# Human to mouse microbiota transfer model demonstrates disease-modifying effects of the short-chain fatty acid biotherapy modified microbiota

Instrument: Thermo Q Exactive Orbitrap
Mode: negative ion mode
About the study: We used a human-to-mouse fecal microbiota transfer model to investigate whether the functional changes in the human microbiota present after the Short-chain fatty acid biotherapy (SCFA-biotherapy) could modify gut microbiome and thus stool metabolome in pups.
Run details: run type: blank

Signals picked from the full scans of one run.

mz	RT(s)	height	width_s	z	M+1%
341.8685	335	9.6e4	24	-	-
165.0554	335	7.5e4	28	-	-
199.1157	335	6.4e4	32	-	-
235.9044	335	6.2e4	7	-	-
88.0402	335	5.6e4	10	-	-
614.3906	336	1.1e5	38	-	-
250.0363	336	1.1e5	51	-	-
166.9834	336	7.2e4	17	-	-
372.8594	336	6.6e4	16	-	-
142.9171	337	6.8e4	19	-	-
352.8932	337	6.8e4	7	-	-
167.0575	338	1.4e5	12	-	-
290.0289	338	8.4e4	54	-	-
129.0555	338	8.0e4	47	-	-
115.0398	338	6.2e4	15	-	-
344.8543	339	8.9e4	75	-	-
226.1641	339	7.8e4	12	-	-
450.8142	339	6.6e4	6	-	-
91.0219	339	4.1e4	12	-	-
101.0606	340	7.0e4	34	-	-
95.9855	340	5.9e4	37	-	-
117.0191	341	3.9e4	7	-	-
458.8278	342	9.4e4	103	-	-
145.9784	342	6.2e4	5	-	-
297.2431	342	5.7e4	8	-	-
207.9449	342	5.1e4	6	-	-
450.8412	343	1.2e5	11	-	-
194.9055	343	1.1e5	40	-	-
470.8375	343	8.6e4	7	-	-
212.8344	343	4.9e4	8	-	-
336.8890	344	1.1e5	15	-	-
180.9260	344	7.0e4	8	-	-
238.9128	345	1.4e5	29	-	-
154.9471	345	6.9e4	13	-	-
675.3868	345	5.9e4	7	-	-
107.9339	346	4.9e4	28	-	-
223.1316	346	3.8e4	10	-	-
135.0450	346	3.7e4	7	-	-
425.8433	347	9.7e4	18	-	-
516.7895	347	7.3e4	38	-	-
372.8593	348	6.7e4	11	-	-
237.1351	348	5.4e4	7	-	-
609.7874	348	4.8e4	8	-	-
170.9967	348	4.7e4	12	-	-
171.1024	349	8.2e4	26	-	-
96.9881	349	7.0e4	10	-	-
161.0452	349	6.7e4	24	-	-
352.8933	349	5.8e4	11	-	-
377.9819	350	1.4e5	47	-	-
734.7322	350	6.5e4	45	-	-
103.0147	350	4.3e4	10	-	-
341.8684	352	6.6e4	6	-	-
101.0242	352	6.5e4	16	-	-
361.8660	352	5.4e4	8	-	-
140.9190	352	4.5e4	8	-	-
104.9867	353	1.1e5	51	-	-
222.1577	353	7.2e4	11	-	-
214.8324	353	6.1e4	14	-	-
248.9729	353	5.9e4	6	-	-
126.9047	353	5.8e4	18	-	-
402.8713	353	5.1e4	6	-	-
286.8902	354	6.2e4	16	-	-
348.3865	355	7.0e4	4	-	-
462.8673	355	6.4e4	10	-	-
516.7901	355	5.3e4	7	-	-
309.1713	355	5.2e4	9	-	-
129.0918	355	4.9e4	7	-	-
170.9586	355	4.8e4	9	-	-
329.8826	355	4.7e4	8	-	-
242.1864	356	1.1e5	10	-	-
503.8232	356	7.4e4	9	-	-
144.9811	358	6.1e4	53	-	-
652.7863	358	5.5e4	4	-	-
242.2202	358	5.5e4	7	-	-
125.0242	358	4.8e4	7	-	-
100.9882	358	4.5e4	8	-	-
157.0502	359	4.2e4	8	-	-
487.3048	361	8.1e4	18	-	-
102.9896	361	4.6e4	14	-	-
140.9654	361	4.5e4	8	-	-
273.9166	362	6.6e4	10	-	-
589.9103	362	6.4e4	19	-	-
334.8775	362	6.0e4	9	-	-
181.9914	362	5.9e4	25	-	-
335.8990	362	8.8e4	102	-	-
166.9835	362	6.6e4	20	-	-
312.8760	362	4.6e4	7	-	-
718.7578	363	1.1e5	123	-	-
417.9743	363	1.0e5	109	-	-
136.0765	363	6.7e4	50	-	-
392.8547	363	5.7e4	19	-	-
401.8699	364	1.0e5	89	-	-
405.8454	364	8.7e4	23	-	-
348.3872	364	8.0e4	9	-	-
675.3866	364	7.3e4	6	-	-
161.0452	364	5.8e4	7	-	-
425.8429	364	5.4e4	11	-	-
451.3279	365	1.7e5	21	1	43
408.8536	365	1.7e5	24	-	-
522.8048	365	1.6e5	112	-	-
313.9091	365	7.1e4	26	-	-
85.9993	365	5.9e4	26	-	-
228.9567	366	8.1e4	26	-	-
188.9303	366	7.6e4	11	-	-
286.8903	366	6.3e4	16	-	-
419.8726	366	4.9e4	6	-	-
269.0449	366	4.7e4	7	-	-
402.8711	367	5.9e4	52	-	-
115.0398	367	5.8e4	25	-	-
513.3289	367	5.7e4	13	-	-
515.3273	368	7.1e4	30	-	-
303.9033	368	6.9e4	22	-	-
140.9190	368	5.8e4	6	-	-
622.7526	369	7.5e4	7	-	-
299.8820	369	7.0e4	11	-	-
139.0068	369	5.4e4	12	-	-
125.0241	369	4.5e4	9	-	-
503.8227	370	1.0e5	8	-	-
227.1671	370	1.0e5	13	-	-
652.7864	370	6.7e4	24	-	-
381.2025	370	4.7e4	7	-	-
381.8700	371	5.9e4	10	-	-
119.0024	371	3.3e4	7	-	-
166.0470	372	6.1e4	16	-	-
170.9965	372	4.3e4	7	-	-
91.0218	373	5.4e4	17	-	-
118.9515	373	4.4e4	7	-	-
309.1721	374	5.3e4	9	-	-
432.8145	374	5.3e4	8	-	-
96.9879	374	3.8e4	9	-	-
483.9459	375	8.1e4	56	-	-
166.9833	375	6.0e4	6	-	-
640.7728	375	5.1e4	8	-	-
344.8552	375	4.2e4	8	-	-
250.9201	376	6.2e4	30	-	-
154.0506	376	3.4e4	7	-	-
378.8852	377	1.5e5	95	-	-
117.0555	377	4.8e4	16	-	-
249.1493	378	3.6e4	6	-	-
165.0555	378	4.2e4	19	-	-
119.0347	378	4.2e4	9	-	-
170.9584	379	7.9e4	24	-	-
237.1083	379	5.6e4	17	-	-
122.0325	379	5.4e4	22	-	-
101.0241	380	4.6e4	12	-	-
171.0662	380	3.8e4	7	-	-
824.7221	381	1.7e5	98	-	-
375.8683	381	1.3e5	37	-	-
257.2387	381	4.4e4	19	-	-
192.1151	381	3.9e4	7	-	-
145.9704	382	1.5e5	90	-	-
628.7681	382	1.3e5	70	-	-
181.9913	382	6.1e4	13	-	-
115.0398	382	4.9e4	15	-	-
242.1861	382	4.2e4	8	-	-
840.6956	383	1.0e5	45	-	-
306.8970	383	5.0e4	16	-	-
373.8835	384	5.0e4	22	-	-
145.9783	385	6.2e4	14	-	-
189.9425	385	5.9e4	54	-	-
154.0508	385	4.4e4	8	-	-
144.9707	385	3.3e4	14	-	-
250.9394	386	5.8e4	8	-	-
432.8147	386	4.9e4	9	-	-
134.9728	386	3.7e4	10	-	-
405.8463	387	8.6e4	8	-	-
485.8484	387	4.6e4	11	-	-
297.2430	388	8.1e4	20	-	-
228.9566	388	5.2e4	15	-	-
516.7918	388	4.6e4	6	-	-
103.9987	389	1.0e5	17	-	-
930.6830	389	8.0e4	50	-	-
200.9416	389	7.5e4	60	-	-
606.7830	389	6.4e4	26	-	-
372.8776	389	5.2e4	13	-	-
222.1578	390	8.5e4	25	-	-
238.9128	390	7.2e4	19	-	-
483.9460	390	6.3e4	12	-	-
101.0605	390	3.4e4	9	-	-
562.7971	391	1.0e5	20	-	-
946.6569	391	5.8e4	6	-	-
119.0023	391	4.9e4	14	-	-
320.9011	391	3.8e4	13	-	-
229.9348	392	5.3e4	11	-	-
170.9965	392	5.3e4	12	-	-
246.9419	393	7.1e4	59	-	-
129.0555	393	6.9e4	39	-	-
176.9754	393	6.7e4	38	-	-
188.9305	393	6.0e4	13	-	-
450.8415	393	5.8e4	9	-	-
145.9784	393	5.7e4	6	-	-
91.0218	393	3.5e4	9	-	-
115.0010	394	1.2e5	63	-	-
540.8177	394	8.2e4	9	-	-
137.0353	395	5.9e4	22	-	-
101.9888	396	7.0e4	53	-	-
134.8651	397	5.6e4	15	-	-
125.0241	397	4.3e4	9	-	-
242.2204	398	6.2e4	18	-	-
227.1667	398	5.3e4	9	-	-
355.1864	398	5.1e4	14	-	-
248.8950	399	5.1e4	9	-	-
133.0867	399	4.8e4	42	-	-
368.3835	399	3.4e4	8	-	-
85.9993	400	7.3e4	32	-	-
88.0401	401	5.7e4	31	-	-
101.0242	401	5.0e4	20	-	-
253.2169	402	9.0e4	24	-	-
257.2386	403	5.5e4	10	-	-
395.8548	403	3.9e4	5	-	-
133.0657	403	3.6e4	10	-	-
389.8752	406	7.5e4	33	-	-
246.9295	406	5.3e4	7	-	-
212.0742	406	4.6e4	10	-	-
326.8503	406	3.7e4	11	-	-
229.9348	407	5.1e4	20	-	-
269.2120	407	4.8e4	46	-	-
434.8436	408	6.1e4	7	-	-
327.1811	408	5.6e4	11	-	-
478.8387	408	4.0e4	9	-	-
91.0219	408	4.0e4	9	-	-
336.8974	410	8.8e4	35	-	-
290.0288	410	6.7e4	22	-	-
200.1735	410	4.0e4	8	-	-
734.7301	411	6.7e4	23	-	-
220.9360	411	5.7e4	8	-	-
198.9541	411	4.9e4	15	-	-
242.2200	411	4.6e4	19	-	-
115.0397	411	4.1e4	13	-	-
228.9565	412	5.5e4	12	-	-
119.0346	412	3.5e4	9	-	-
397.8603	413	6.0e4	10	-	-
462.8677	413	5.2e4	11	-	-
92.0252	413	5.3e4	4	-	-
123.0562	413	4.8e4	6	-	-
440.8860	414	1.1e5	164	-	-
157.0506	414	4.5e4	16	-	-
652.7856	415	6.6e4	36	-	-
373.8839	416	5.5e4	11	-	-
213.0554	416	5.2e4	25	-	-
590.8123	417	6.8e4	9	-	-
424.8543	417	4.9e4	8	-	-
192.1153	418	8.8e4	27	-	-
95.9854	418	6.2e4	59	-	-
282.9102	418	4.1e4	10	-	-
246.8975	419	8.5e4	37	-	-
334.8765	419	6.3e4	10	-	-
102.0558	419	4.8e4	21	-	-
154.0872	419	4.3e4	10	-	-
265.1474	420	1.7e5	48	-	-
356.9035	420	1.1e5	85	-	-
145.9782	420	4.9e4	4	-	-
91.0218	421	3.3e4	8	-	-
220.9358	422	5.8e4	11	-	-
329.8825	424	6.0e4	9	-	-
276.1963	424	5.3e4	9	-	-
320.9011	424	4.6e4	10	-	-
190.9434	424	3.9e4	17	-	-
273.9164	425	8.5e4	49	-	-
126.9047	425	6.6e4	77	-	-
242.9468	425	6.4e4	11	-	-
290.0289	425	5.0e4	13	-	-
139.9753	426	8.9e4	12	-	-
237.1111	426	7.5e4	9	-	-
540.8163	426	5.1e4	26	-	-
220.1786	427	7.8e4	27	-	-
185.9630	427	5.9e4	7	-	-
117.0014	427	4.8e4	9	-	-
130.9307	428	4.8e4	8	-	-
286.8901	429	8.3e4	56	-	-
249.1492	429	5.5e4	16	-	-
236.1246	429	4.7e4	18	-	-
295.1818	430	6.3e4	14	-	-
462.8673	430	5.9e4	4	-	-
92.0252	431	5.4e4	10	-	-
164.0350	431	4.2e4	16	-	-
137.0354	431	6.7e4	26	-	-
182.9230	432	6.8e4	26	-	-
91.0218	432	4.5e4	6	-	-
339.1989	432	4.4e4	8	-	-
113.0241	432	3.8e4	8	-	-
127.8970	433	4.2e4	6	-	-
295.9066	435	7.4e4	4	-	-
220.9360	435	6.6e4	7	-	-
290.0285	435	5.3e4	8	-	-
379.8806	436	1.1e5	44	-	-
166.0606	436	5.8e4	9	-	-
419.8725	437	6.7e4	59	-	-
138.9873	437	5.0e4	17	-	-
269.2116	438	4.1e4	5	-	-
257.2388	439	8.4e4	33	-	-
277.1807	439	7.6e4	42	-	-
150.0670	441	1.8e5	11	-	-
147.0673	441	1.7e5	9	-	-
161.0458	441	1.1e5	5	-	-
162.0672	441	8.4e4	6	-	-
313.9092	442	1.1e5	32	-	-
269.2481	443	8.7e4	40	-	-
130.0871	443	8.7e4	11	-	-
236.1249	443	5.4e4	6	-	-
113.0243	444	6.5e4	9	-	-
200.1734	444	5.7e4	16	-	-
105.0456	445	1.6e5	6	-	-
148.0513	445	1.5e5	6	-	-
159.0671	445	1.3e5	10	-	-
134.0358	445	1.1e5	6	-	-
188.9303	445	8.8e4	11	-	-
297.2431	445	7.5e4	51	-	-
117.0192	445	6.4e4	13	-	-
123.0562	446	1.5e5	15	-	-
95.9800	446	1.4e5	15	-	-
292.1915	446	1.3e5	39	-	-
171.0669	446	9.6e4	6	-	-
138.9413	446	8.8e4	18	-	-
246.1495	446	7.4e4	8	-	-
213.0553	448	7.7e4	15	-	-
207.9448	449	1.3e5	68	-	-
127.8969	449	9.8e4	9	-	-
180.9259	449	8.9e4	58	-	-
206.0466	449	7.5e4	5	-	-
145.9833	450	1.0e5	58	-	-
269.1032	450	9.5e4	6	-	-
105.0014	451	8.8e4	18	-	-
579.2739	452	1.4e5	6	-	-
137.0242	464	6.0e4	5	-	-
112.9854	465	1.4e5	53	-	-
120.0565	465	1.2e5	3	-	-
840.6971	466	1.0e5	19	-	-
734.7334	466	7.3e4	10	-	-
718.7588	467	1.1e5	23	-	-
136.8627	467	6.4e4	16	-	-
154.0508	467	4.8e4	9	-	-
185.1054	468	1.1e5	13	-	-
167.9314	468	5.8e4	10	-	-
282.2518	469	1.2e5	58	-	-
139.9753	469	9.9e4	27	-	-
379.8802	469	7.3e4	13	-	-
216.8304	469	5.4e4	9	-	-
503.8228	469	7.8e4	7	-	-
462.8677	469	6.4e4	7	-	-
130.9310	469	5.9e4	15	-	-
269.0453	469	5.5e4	7	-	-
166.9834	469	4.7e4	8	-	-
269.2488	469	4.1e4	9	-	-
228.2047	470	1.1e5	88	-	-
373.8842	470	7.0e4	8	-	-
170.9967	471	4.7e4	9	-	-
389.8748	472	7.5e4	12	-	-
306.8971	472	4.7e4	5	-	-
142.9170	472	4.6e4	8	-	-
207.9448	473	7.1e4	7	-	-
613.3367	473	7.0e4	8	-	-
372.2215	473	6.9e4	17	-	-
930.6844	474	7.1e4	15	-	-
180.9260	475	7.6e4	22	-	-
117.0554	475	6.0e4	6	-	-
139.0069	475	5.3e4	7	-	-
145.9783	476	6.1e4	10	-	-
313.9100	476	5.7e4	11	-	-
138.9413	477	7.6e4	11	-	-
88.0401	477	4.6e4	7	-	-
122.0245	478	5.6e4	18	-	-
101.0241	479	7.2e4	23	-	-
197.1294	479	7.0e4	22	-	-
117.0191	479	6.8e4	18	-	-
295.9062	479	6.2e4	36	-	-
246.8977	479	5.8e4	11	-	-
180.9580	479	5.1e4	10	-	-
250.1445	480	7.7e4	30	-	-
253.2169	480	6.9e4	6	-	-
161.0453	481	9.5e4	25	-	-
221.0817	481	9.3e4	14	-	-
223.7980	481	7.2e4	20	-	-
144.9811	482	8.1e4	13	-	-
265.1473	482	8.0e4	67	-	-
679.5037	482	1.0e5	7	-	-
144.9704	483	4.6e4	12	-	-
284.2674	484	1.2e5	32	-	-
335.8995	484	8.0e4	28	-	-
94.9835	484	7.8e4	10	-	-
781.3523	485	1.4e5	27	-	-
381.2028	485	6.3e4	10	-	-
124.0013	486	1.1e5	14	-	-
597.3864	486	6.9e4	6	-	-
140.9655	486	6.3e4	5	-	-
126.9048	486	6.2e4	14	-	-
136.8629	486	5.7e4	6	-	-
258.9089	487	9.9e4	5	-	-
715.4708	488	1.2e5	9	-	-
109.0405	488	1.2e5	6	-	-
167.9315	488	8.7e4	44	-	-
614.3395	488	8.1e4	16	-	-
200.9418	488	7.1e4	5	-	-
228.9570	490	7.4e4	33	-	-
143.0348	490	7.1e4	28	-	-
221.0817	491	7.5e4	38	-	-
590.8140	492	6.5e4	9	-	-
170.9966	492	6.4e4	17	-	-
166.0474	493	1.4e5	24	-	-
719.3517	493	1.2e5	26	-	-
